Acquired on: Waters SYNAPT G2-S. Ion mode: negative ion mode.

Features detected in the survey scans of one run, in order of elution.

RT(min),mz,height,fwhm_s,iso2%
9.59,274.883,4.1e3,55,-
9.59,216.853,3.9e3,29,-
9.59,342.870,3.6e3,65,-
9.59,646.761,1.4e3,43,-
9.59,714.747,1.3e3,55,-
9.59,239.834,1.2e3,41,-
9.59,766.758,1.2e3,50,-
9.59,338.758,1.2e3,29,-
9.59,199.851,1.2e3,38,-
9.59,184.915,1.1e3,65,-
9.59,782.733,1.1e3,74,46
9.59,509.162,8.8e2,16,-
9.59,272.884,8.6e2,50,-
9.59,272.819,7.8e2,45,-
9.59,368.793,7.1e2,38,-
9.59,178.051,6.6e2,95,-
9.59,510.874,6.2e2,95,-
9.59,724.863,5.3e2,70,-
9.59,400.732,5.1e2,46,-
9.59,172.958,5.0e2,33,-
9.59,656.714,4.6e2,29,-
9.59,138.910,4.5e2,38,-
9.59,400.827,4.1e2,45,-
9.65,431.188,9.8e3,34,19
9.65,306.821,2.9e3,58,-
9.65,494.815,2.2e3,50,23
9.65,358.843,2.0e3,71,-
9.65,206.897,1.9e3,53,-
9.65,374.809,1.9e3,50,-
9.65,442.800,1.6e3,41,-
9.65,578.773,1.4e3,71,-
9.65,588.889,1.4e3,164,-
9.65,630.787,1.3e3,54,-
9.65,568.824,1.3e3,16,-
9.65,526.759,1.1e3,43,-
9.65,798.706,1.1e3,58,-
9.65,834.744,9.8e2,43,-
9.65,814.679,9.1e2,50,-
9.65,429.193,8.2e2,34,-
9.65,594.750,7.8e2,41,-
9.65,520.740,7.4e2,38,-
9.65,142.928,7.3e2,70,-
9.65,452.753,7.3e2,29,-
9.65,800.708,7.1e2,26,-
9.65,458.767,6.9e2,29,-
9.65,170.943,6.1e2,70,-
9.65,824.713,5.6e2,67,-
9.65,640.735,5.5e2,29,-
9.65,236.841,4.9e2,58,-
9.65,436.778,4.9e2,46,-
9.65,732.717,4.6e2,45,-
9.65,428.828,4.2e2,75,-
9.65,335.222,4.1e2,96,-
9.71,238.834,4.0e3,58,-
9.71,426.829,2.3e3,62,-
9.71,416.872,1.8e3,29,-
9.71,390.781,1.1e3,46,-
9.71,526.847,8.5e2,53,-
9.71,378.750,7.9e2,29,-
9.71,300.810,7.6e2,58,-
9.71,101.941,7.2e2,100,-
9.71,184.863,7.0e2,87,-
9.71,561.138,6.8e2,34,-
9.71,554.848,6.3e2,36,-
9.71,272.881,6.0e2,41,-
9.71,240.834,5.5e2,38,-
9.71,214.858,5.4e2,21,-
9.71,716.743,4.9e2,53,-
9.71,411.856,4.9e2,38,-
9.71,648.761,4.9e2,38,-
9.71,544.821,4.7e2,63,-
9.79,421.222,3.4e4,41,9
9.79,355.154,8.7e3,17,-
9.79,489.208,2.3e3,45,-
9.79,222.840,2.2e3,50,-
9.79,201.858,1.1e3,70,-
9.79,662.732,1.0e3,58,-
9.79,255.232,7.8e2,120,-
9.79,730.709,7.6e2,36,-
9.79,521.145,7.1e2,46,-
9.79,557.193,6.5e2,33,-
9.79,254.808,6.1e2,54,-
9.79,805.609,5.1e2,111,-
9.79,264.854,5.0e2,45,-
9.79,830.647,4.9e2,25,-
9.79,604.696,4.7e2,51,-
9.79,202.858,4.6e2,78,-
9.79,402.903,4.4e2,29,-
9.79,512.787,4.2e2,22,-
9.79,788.674,4.1e2,63,-
9.85,100.933,9.5e3,242,-
9.85,510.788,1.7e3,58,-
9.85,312.833,1.6e3,70,-
9.85,284.839,1.3e3,46,-
9.85,469.278,1.2e3,54,-
9.85,730.720,1.2e3,66,-
9.85,594.743,9.2e2,66,-
9.85,145.930,8.1e2,78,-
9.85,136.892,8.0e2,143,-
9.85,307.821,7.3e2,70,-
9.85,223.839,6.3e2,50,-
9.85,198.864,5.5e2,87,-
9.85,406.845,5.3e2,25,-
9.85,840.693,4.3e2,41,-
9.93,200.858,4.2e3,83,-
9.93,443.290,3.9e3,17,-
9.93,134.894,1.8e3,172,-
9.93,369.170,1.6e3,13,-
9.93,290.857,1.0e3,78,-
9.93,798.696,9.8e2,46,-
9.93,678.699,6.9e2,58,-
9.93,238.814,6.4e2,38,-
9.93,625.180,4.5e2,33,-
9.99,144.923,9.7e3,102,-
9.99,655.412,8.1e3,20,-
9.99,128.928,3.4e3,213,-
9.99,328.807,1.5e3,91,-
9.99,584.786,1.1e3,29,-
9.99,500.840,8.9e2,24,-
9.99,656.876,8.7e2,70,-
9.99,746.690,6.9e2,66,-
9.99,528.845,4.6e2,45,-
10.07,348.883,1.9e3,74,-
10.07,584.790,1.5e3,69,-
10.07,212.910,1.3e3,100,-
10.07,374.815,1.2e3,32,-
10.07,141.923,9.4e2,58,-
10.07,296.871,9.1e2,49,-
10.07,558.797,5.4e2,34,-
10.07,794.692,4.1e2,45,-
10.13,383.185,9.2e3,17,-
10.13,526.753,8.2e2,32,-
10.19,145.924,1.5e3,103,-
10.19,449.307,5.0e2,103,-
10.19,684.722,4.3e2,50,-
10.27,409.307,2.5e3,17,-
10.27,280.897,1.3e3,78,-
10.27,678.791,8.2e2,148,-
10.27,846.707,4.8e2,118,-
10.33,432.855,5.2e2,29,-
10.33,628.777,4.6e2,74,-
10.33,333.923,4.3e2,45,-
10.41,101.934,1.3e3,209,-
10.41,397.222,1.0e3,69,-
10.41,841.765,5.2e2,25,-
10.41,820.690,5.0e2,50,-
10.47,805.519,2.2e4,13,-
10.47,807.525,2.6e3,22,-
10.47,102.932,6.0e2,95,-
10.47,714.750,4.8e2,29,-
10.55,293.177,1.4e4,57,5
10.55,142.929,8.0e2,20,-
10.55,174.933,4.4e2,69,-
10.61,141.924,7.8e2,70,-
10.61,778.727,5.0e2,73,-
10.61,758.803,4.2e2,139,-
10.67,325.181,1.1e4,94,7
10.67,361.163,8.6e2,57,-
10.75,432.840,9.0e2,24,-
10.80,694.766,9.4e2,188,-
10.80,746.779,5.8e2,69,-
10.80,335.223,4.4e2,44,-
10.88,730.720,5.3e2,40,-
10.88,374.816,4.7e2,69,-
11.02,432.845,1.5e3,123,-
11.02,393.167,8.2e2,65,-
11.02,441.248,5.8e2,52,-
11.08,502.835,8.0e2,81,-
11.08,678.794,7.6e2,105,-
11.08,774.779,7.5e2,25,-
11.08,778.718,5.0e2,44,-
11.08,782.733,4.4e2,82,-
11.08,560.792,4.3e2,60,-
11.14,790.750,9.8e2,20,-
11.14,473.276,9.6e2,52,-
11.14,196.024,4.2e2,65,-
11.14,410.856,4.1e2,28,-
11.22,842.765,5.9e2,57,-
11.22,333.922,5.6e2,69,-
11.28,474.836,7.2e2,82,-
11.28,377.240,5.1e2,17,-
11.36,610.807,8.1e2,187,-
11.36,600.765,7.7e2,53,-
11.42,806.724,6.0e2,73,-
11.42,569.825,4.3e2,28,-
11.50,491.352,2.0e3,53,-
11.50,266.935,5.7e2,37,-
11.56,395.242,7.9e2,45,-
11.56,826.789,5.1e2,89,-
11.61,516.805,1.2e3,28,-
11.61,390.876,8.4e2,184,-
11.61,754.713,4.3e2,89,-
11.69,848.709,7.0e2,114,-
11.69,409.307,4.3e2,106,-
11.75,417.236,1.1e3,213,-
11.75,364.855,8.0e2,42,-
11.75,406.850,6.6e2,138,-
11.75,832.735,5.5e2,45,-
11.83,637.814,5.8e2,28,-
11.97,764.748,6.3e2,119,-
